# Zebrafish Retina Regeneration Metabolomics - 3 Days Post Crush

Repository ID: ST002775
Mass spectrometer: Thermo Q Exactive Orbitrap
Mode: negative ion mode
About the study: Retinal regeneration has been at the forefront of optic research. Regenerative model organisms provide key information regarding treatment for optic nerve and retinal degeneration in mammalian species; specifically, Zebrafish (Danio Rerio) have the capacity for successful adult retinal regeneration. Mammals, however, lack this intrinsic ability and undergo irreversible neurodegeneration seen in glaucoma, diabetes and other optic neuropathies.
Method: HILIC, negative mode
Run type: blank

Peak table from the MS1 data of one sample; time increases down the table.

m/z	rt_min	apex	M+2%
322.914	7.37	5.2e4	-
142.974	7.37	3.6e4	-
210.909	7.37	2.3e4	-
179.034	7.37	2.1e4	-
218.853	7.37	2.1e4	-
409.821	7.39	2.3e4	-
314.905	7.39	2.3e4	-
109.998	7.39	2.1e4	-
71.012	7.39	1.6e4	-
176.935	7.41	5.3e4	-
242.934	7.41	2.3e4	-
164.895	7.41	2.0e4	-
306.898	7.43	3.0e4	-
352.903	7.43	2.8e4	-
160.051	7.43	2.5e4	-
98.973	7.43	2.2e4	-
406.853	7.43	2.0e4	-
332.904	7.43	1.8e4	-
163.025	7.46	4.7e4	-
362.875	7.46	2.3e4	-
120.056	7.46	2.1e4	-
229.012	7.46	2.1e4	-
284.916	7.48	9.5e4	-
191.009	7.48	1.8e4	-
141.019	7.50	2.5e4	-
334.858	7.50	2.2e4	-
199.133	7.50	2.1e4	-
121.943	7.50	1.9e4	-
342.894	7.51	4.1e4	-
341.857	7.51	2.6e4	-
343.868	7.51	2.5e4	-
187.060	7.51	2.1e4	-
158.958	7.51	1.9e4	-
202.987	7.51	1.8e4	-
188.031	7.51	1.8e4	-
78.958	7.53	8.4e4	-
364.889	7.53	3.3e4	-
99.044	7.53	2.2e4	-
291.857	7.53	1.9e4	-
133.040	7.55	2.5e4	-
